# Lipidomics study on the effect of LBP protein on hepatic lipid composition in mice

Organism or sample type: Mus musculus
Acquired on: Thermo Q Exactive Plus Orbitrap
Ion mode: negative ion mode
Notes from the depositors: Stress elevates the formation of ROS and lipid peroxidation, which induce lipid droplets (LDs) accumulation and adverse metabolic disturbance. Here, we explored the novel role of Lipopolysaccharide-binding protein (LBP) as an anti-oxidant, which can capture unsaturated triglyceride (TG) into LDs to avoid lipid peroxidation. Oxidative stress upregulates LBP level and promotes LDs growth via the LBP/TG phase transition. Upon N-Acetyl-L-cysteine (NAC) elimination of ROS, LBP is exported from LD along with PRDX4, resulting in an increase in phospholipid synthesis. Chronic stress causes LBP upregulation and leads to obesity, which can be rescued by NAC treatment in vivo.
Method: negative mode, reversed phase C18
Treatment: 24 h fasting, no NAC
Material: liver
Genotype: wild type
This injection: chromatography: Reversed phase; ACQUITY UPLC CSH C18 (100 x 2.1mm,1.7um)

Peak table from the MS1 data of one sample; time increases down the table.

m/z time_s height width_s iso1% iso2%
326.8881 49 1.7e5 22 25 -
401.8807 49 1.6e5 20 - -
222.8404 49 1.5e5 23 - -
517.8008 49 9.0e4 19 - -
219.8324 52 1.0e5 27 - -
234.8195 53 3.2e5 5 - -
236.8168 53 1.1e5 5 - -
443.8233 53 9.8e4 27 - -
321.8138 55 1.5e6 5 - -
319.8170 55 1.3e6 5 - -
257.8190 55 1.1e6 5 - -
207.8363 55 9.2e5 4 - -
261.7751 55 5.3e5 7 - -
263.7721 55 5.1e5 5 - -
323.8109 55 4.2e5 5 - -
492.1098 56 1.7e5 13 - -
306.9207 56 9.9e4 4 - -
342.9873 57 1.7e6 6 23 -
377.0701 57 1.5e6 6 24 -
321.0437 57 1.4e6 6 18 -
666.3187 57 1.4e6 6 32 -
251.9509 57 1.0e6 4 - -
231.9313 57 8.0e5 6 - -
311.0089 57 7.4e5 5 - -
271.0042 57 6.6e5 7 - -
247.0400 57 5.9e5 6 - -
510.2531 57 5.3e5 6 34 -
337.0385 57 4.9e5 6 - -
248.9567 57 4.8e5 5 - -
530.2803 57 2.7e5 10 - -
392.0879 57 2.5e5 5 - -
572.2440 57 2.1e5 7 - -
393.0647 57 2.1e5 5 - -
414.0703 57 2.0e5 5 - -
354.1383 57 1.7e5 7 - -
351.0543 57 1.3e5 6 - -
245.0430 59 1.6e6 6 - -
256.0497 59 1.2e6 7 - -
406.9633 59 1.2e6 5 - -
404.9664 59 9.9e5 5 - -
517.2820 59 9.0e5 6 29 -
302.0448 59 8.2e5 5 - -
639.2998 59 8.1e5 6 25 -
265.0191 59 7.5e5 5 - -
258.0562 59 6.9e5 5 - -
248.1137 59 6.8e5 7 - -
401.0505 59 5.2e5 4 - -
292.1401 59 4.0e5 10 - -
334.0753 59 3.7e5 6 - -
1029.5772 59 3.5e5 6 60 -
282.0843 59 3.4e5 10 - -
511.1427 59 3.2e5 6 - -
661.2813 59 3.2e5 6 - -
234.9561 59 2.8e5 5 - -
229.1077 59 2.7e5 7 - -
302.0659 59 2.5e5 6 - -
253.0927 59 2.5e5 9 - -
209.0662 59 2.4e5 7 - -
494.2580 59 2.3e5 7 - -
380.0652 59 2.2e5 5 - -
286.9790 59 1.9e5 13 - -
275.0540 59 1.9e5 5 - -
356.1535 59 1.8e5 6 - -
358.1690 59 1.7e5 6 - -
387.1143 59 1.6e5 7 - -
758.3533 59 1.6e5 4 - -
340.9603 59 1.5e5 5 - -
249.0627 59 1.5e5 7 - -
237.0912 59 1.4e5 4 - -
286.0602 59 1.4e5 5 - -
320.0072 59 1.3e5 6 - -
514.0729 59 1.2e5 6 - -
367.1050 60 1.3e6 6 34 -
325.0413 60 1.2e6 5 - -
506.2751 60 9.9e5 6 24 25
293.0485 60 8.8e5 6 - -
630.2821 60 8.7e5 6 41 -
474.1468 60 8.4e5 5 - -
506.1988 60 8.3e5 5 - -
298.0225 60 8.0e5 5 - -
218.1031 60 7.7e5 6 - -
518.1786 60 6.9e5 5 - -
564.1693 60 5.3e5 6 - -
580.2568 60 4.4e5 9 - -
674.3656 60 4.3e5 5 40 -
323.0594 60 4.0e5 5 - -
442.1595 60 3.8e5 5 - -
345.0970 60 3.7e5 5 - -
257.0777 60 3.5e5 5 - -
244.0590 60 3.4e5 7 - -
650.2610 60 3.2e5 6 - -
225.0612 60 2.9e5 11 - -
407.2065 60 2.9e5 9 - -
453.2129 60 2.8e5 10 - -
734.2753 60 2.7e5 6 - -
268.0699 60 2.7e5 6 - -
384.0541 60 2.2e5 5 - -
208.9843 60 2.2e5 6 - -
554.3157 60 2.1e5 13 - -
529.2825 60 1.9e5 9 - -
375.1308 60 1.8e5 9 - -
312.1078 60 1.4e5 7 - -
231.1234 61 1.0e6 10 - -
408.1414 61 9.8e5 4 - -
311.0494 61 9.4e5 8 - -
335.0609 61 9.0e5 9 - -
392.1134 61 8.4e5 4 - -
362.1203 61 7.4e5 5 - -
333.0938 61 7.1e5 5 - -
219.0132 61 6.5e5 6 - -
566.2777 61 6.3e5 8 - -
584.2928 61 5.1e5 5 - -
248.0539 61 4.9e5 9 - -
278.0928 61 4.9e5 4 - -
296.1138 61 4.8e5 14 - -
341.0154 61 4.7e5 6 - -
798.3721 61 4.5e5 8 - -
202.1080 61 4.3e5 9 - -
227.1397 61 4.1e5 10 - -
366.1089 61 3.8e5 4 - -
598.1541 61 3.7e5 8 - -
552.1637 61 3.4e5 5 - -
313.9964 61 2.6e5 5 - -
241.0826 61 2.2e5 11 - -
487.1815 61 2.2e5 10 - -
379.0370 61 1.8e5 5 - -
419.0224 61 1.6e5 6 - -
393.1917 61 1.6e5 13 - -
244.1187 61 1.6e5 10 - -
236.0925 61 1.5e5 7 - -
598.2466 62 1.7e6 10 29 -
470.2986 62 1.6e6 7 - -
438.1703 62 1.5e6 8 32 63
404.1861 62 1.4e6 8 21 -
328.1071 62 1.4e6 7 - -
344.1347 62 1.3e6 5 23 -
620.2979 62 1.3e6 8 32 -
312.0949 62 1.3e6 10 15 -
417.2355 62 1.2e6 7 22 16
253.0504 62 9.2e5 7 - -
266.0885 62 7.0e5 9 - -
277.1226 62 6.7e5 8 - -
371.2300 62 6.7e5 7 - -
327.0235 62 6.1e5 13 - -
420.1811 62 5.7e5 9 - -
294.0844 62 4.9e5 8 - -
300.1022 62 4.8e5 8 - -
638.3895 62 4.6e5 7 - -
269.0877 62 4.3e5 5 - -
588.3077 62 3.8e5 9 - -
203.0182 62 3.7e5 9 - -
313.1084 62 3.7e5 9 - -
495.2456 62 3.6e5 7 - -
351.0347 62 3.6e5 10 - -
220.0823 62 3.3e5 10 - -
330.1171 62 3.2e5 10 - -
369.1337 62 3.1e5 5 - -
431.2503 62 3.0e5 7 - -
666.2348 62 3.0e5 9 - -
248.0786 62 3.0e5 8 - -
449.2399 62 2.9e5 7 - -
395.0112 62 2.8e5 7 - -
408.1595 62 2.7e5 5 - -
401.2403 62 2.7e5 7 - -
477.2356 62 2.6e5 9 - -
466.1867 62 2.6e5 8 - -
459.2821 62 2.4e5 7 - -
310.1142 62 2.4e5 5 - -
471.2454 62 2.3e5 8 - -
299.0982 62 2.3e5 13 - -
457.0960 62 2.2e5 8 - -
475.2191 62 2.2e5 7 - -
386.1757 62 2.2e5 8 - -
303.0832 62 2.0e5 11 - -
385.2459 62 2.0e5 7 - -
447.2451 62 2.0e5 8 - -
596.2313 62 1.9e5 9 - -
203.0821 62 1.8e5 14 - -
715.4367 62 1.8e5 12 - -
415.2563 62 1.8e5 7 - -
283.1549 62 1.7e5 11 - -
357.2143 62 1.7e5 10 - -
280.0856 62 1.5e5 11 - -
415.2333 62 1.3e5 12 - -
502.2891 62 1.1e5 7 - -
362.2086 64 1.7e6 7 17 -
684.3941 64 1.6e6 8 32 -
408.2138 64 1.2e6 8 22 -
516.3060 64 1.2e6 7 - -
269.0455 64 8.0e5 7 - -
374.1753 64 7.8e5 8 - -
450.2238 64 6.5e5 8 25 -
473.2978 64 6.3e5 7 - -
545.2757 64 6.3e5 8 44 -
552.2140 64 5.5e5 8 - -
232.0587 64 5.5e5 8 - -
547.2918 64 4.9e5 8 30 -
335.1105 64 4.9e5 8 - -
283.0609 64 4.6e5 9 - -
627.3732 64 4.4e5 8 35 -
264.0278 64 4.4e5 10 - -
343.1398 64 3.9e5 9 - -
598.2198 64 3.8e5 8 - -
255.0661 64 3.4e5 8 - -
380.1576 64 3.3e5 7 - -
427.2923 64 3.0e5 9 - -
578.3200 64 2.9e5 7 - -
332.1284 64 2.8e5 8 - -
314.2082 64 2.6e5 7 - -
300.1927 64 2.6e5 9 - -
431.2297 64 2.6e5 7 - -
532.2983 64 2.4e5 12 - -
264.9343 64 2.4e5 9 - -
442.2673 64 2.3e5 7 - -
503.1766 64 2.3e5 5 - -
201.1127 64 2.1e5 19 - -
498.9307 64 2.1e5 8 - -
669.4311 64 2.1e5 8 - -
463.2403 64 2.1e5 8 - -
790.4199 64 2.1e5 9 - -
310.1507 64 2.0e5 5 - -
413.2771 64 1.9e5 7 - -
537.2568 64 1.9e5 5 - -
343.1188 64 1.9e5 8 - -
509.3119 64 1.9e5 9 - -
437.2174 64 1.9e5 15 - -
234.9872 64 1.8e5 13 - -
553.2880 64 1.6e5 8 - -
315.0847 64 1.6e5 7 - -
329.1606 64 1.5e5 9 - -
691.3344 64 1.4e5 7 - -
447.2241 64 1.4e5 9 - -
383.2083 64 1.4e5 9 - -
476.2482 64 1.4e5 8 - -
227.1033 64 1.1e5 7 - -
317.1538 65 5.3e5 8 - -
404.2191 65 4.2e5 7 - -
216.0307 65 4.1e5 8 - -
389.1967 65 4.0e5 9 - -
549.3085 65 3.3e5 10 - -
287.0438 65 2.8e5 8 - -
313.1194 65 2.8e5 5 - -
363.1594 65 2.7e5 8 - -
631.3472 65 2.4e5 9 44 -
416.2401 65 2.3e5 7 - -
488.2729 65 2.3e5 12 - -
374.2652 65 2.0e5 8 - -
348.8957 65 1.7e5 11 - -
432.8571 65 1.7e5 9 - -
539.3227 65 1.6e5 9 - -
307.0841 65 1.6e5 11 - -
521.3122 65 1.6e5 15 - -
248.0328 65 1.6e5 8 - -
351.1385 65 1.5e5 9 - -
682.2074 65 1.5e5 7 - -
523.3277 65 1.5e5 15 - -
225.1130 65 1.4e5 17 - -
410.9850 65 1.4e5 8 - -
500.8447 65 1.4e5 11 - -
467.2648 65 1.3e5 16 - -
556.2947 65 1.1e5 7 - -
211.0972 65 1.0e5 20 - -
221.1179 65 9.3e4 21 - -
391.2127 66 1.6e6 9 23 -
473.2520 66 9.6e5 8 35 -
267.0662 66 8.7e5 9 - -
413.2181 66 8.6e5 14 24 -
242.1760 66 7.2e5 11 14 -
369.2282 66 5.9e5 11 39 -
559.2298 66 5.5e5 9 42 -
427.1974 66 5.0e5 11 - -
524.3056 66 3.8e5 9 51 -
301.1077 66 3.6e5 9 - -
582.2503 66 3.3e5 10 - -
411.2027 66 3.3e5 12 - -
531.2981 66 3.3e5 13 - -
429.2130 66 3.3e5 12 - -
559.3141 66 3.3e5 8 - -
511.3277 66 3.1e5 12 - -
469.2807 66 3.1e5 11 - -
213.1128 66 3.0e5 13 - -
426.1455 66 2.9e5 8 - -
557.2132 66 2.8e5 6 - -
263.0972 66 2.6e5 11 - -
423.2751 66 2.5e5 12 - -
367.2126 66 2.5e5 16 - -
558.3112 66 2.4e5 8 - -
280.9083 66 2.1e5 9 - -
271.0699 66 2.1e5 7 - -
542.3173 66 2.1e5 9 - -
681.3860 66 2.1e5 13 - -
596.3212 66 1.8e5 13 - -
601.3006 66 1.8e5 8 - -
381.1910 66 1.6e5 15 - -
543.2556 66 1.5e5 12 - -
411.2386 66 1.4e5 11 - -
285.1135 66 1.3e5 6 - -
449.2551 66 1.2e5 13 - -
402.2599 66 1.1e5 7 - -
627.2171 66 1.1e5 8 - -
416.8833 66 1.1e5 6 - -
397.1865 66 1.1e5 8 - -
489.2260 67 1.5e6 11 30 -
267.1600 67 6.0e5 19 - -
327.2177 67 5.2e5 20 - -
487.3067 67 4.8e5 15 41 -
543.3189 67 4.5e5 9 29 -
393.2287 67 4.3e5 12 28 -
373.2595 67 3.3e5 12 - -
313.2021 67 3.0e5 9 - -
413.1948 67 3.0e5 8 - -
409.1866 67 2.7e5 13 - -
489.3218 67 2.5e5 9 - -
253.0867 67 2.3e5 9 - -
573.1872 67 2.1e5 8 - -
377.1969 67 2.1e5 19 - -
679.3701 67 2.0e5 13 44 -
458.2033 67 1.5e5 12 - -
227.1285 67 1.5e5 25 - -
606.3652 67 1.4e5 6 - -
645.3274 67 1.3e5 9 - -
403.2488 67 1.3e5 13 - -
482.2949 67 1.3e5 11 - -
497.2936 67 1.3e5 16 - -
647.2899 67 1.2e5 7 - -
493.3172 67 1.2e5 17 - -
251.1286 67 1.1e5 16 - -
211.1335 67 1.0e5 23 - -
347.1859 67 1.0e5 25 - -
321.1704 67 9.5e4 9 - -
813.5531 69 6.4e5 9 50 -
351.2176 69 6.0e5 15 22 -
349.2019 69 3.1e5 16 32 -
375.2177 69 2.5e5 17 - -
513.3431 69 2.0e5 13 - -
364.8695 69 1.8e5 13 - -
365.1969 69 1.7e5 15 - -
643.1909 69 1.7e5 15 - -
837.5498 69 1.6e5 11 - -
492.2769 69 1.5e5 16 - -
587.3443 69 1.4e5 11 - -
505.1898 69 1.4e5 12 - -
357.2275 69 1.2e5 13 - -
241.1443 69 1.1e5 15 - -
638.2833 69 9.9e4 8 - -
353.2333 70 1.3e6 13 23 -
575.2036 70 5.5e5 12 32 -
420.2504 70 4.2e5 9 34 -
853.5243 70 3.5e5 12 57 -
374.2444 70 3.5e5 8 - -
556.2716 70 2.8e5 25 - -
395.2072 70 2.4e5 19 - -
253.1443 70 1.8e5 12 - -
325.2020 70 1.8e5 19 - -
577.3385 70 1.8e5 9 - -
580.3262 70 1.7e5 13 - -
644.3213 70 1.7e5 13 - -
229.1441 70 1.5e5 13 - -
373.2016 70 1.5e5 11 - -
628.3260 70 1.5e5 16 58 -
507.2049 70 1.5e5 17 - -
659.1651 70 1.4e5 12 - -
516.8183 70 1.4e5 12 - -
232.0433 70 1.3e5 9 - -
296.8821 70 1.3e5 9 - -
558.2849 70 1.3e5 19 - -
305.1757 70 1.2e5 15 - -
448.8315 70 1.1e5 12 - -
600.7805 70 1.0e5 15 - -
209.1179 70 9.8e4 18 - -
553.3393 70 9.7e4 9 - -
815.5683 71 1.1e6 11 56 13
377.2333 71 6.5e5 13 27 -
534.2276 71 6.1e5 11 43 -
471.3122 71 5.8e5 13 31 -
569.3102 71 1.8e5 12 - -
247.1337 71 1.5e5 16 - -
356.1901 71 1.3e5 8 - -
329.1757 71 1.2e5 15 - -
339.2174 71 1.2e5 16 - -
473.2027 71 1.0e5 5 - -
335.1859 71 1.0e5 15 - -
228.1602 71 9.6e4 14 - -
236.0782 73 8.6e5 11 9 13
437.2907 73 4.9e5 12 35 -
526.3211 73 4.0e5 11 52 -
540.2731 73 3.7e5 16 - -
304.0470 73 3.1e5 9 - -
395.2440 73 2.9e5 9 - -
379.2491 73 2.3e5 15 - -
269.1757 73 2.0e5 13 - -
331.1913 73 2.0e5 24 - -
355.2490 73 1.8e5 16 - -
396.9940 73 1.2e5 10 - -
371.0229 73 1.1e5 5 - -
328.2215 73 1.0e5 21 - -
237.1493 73 9.8e4 12 - -
263.1651 73 9.2e4 16 - -
727.1527 73 8.7e4 16 - -
321.2068 73 8.4e4 8 - -
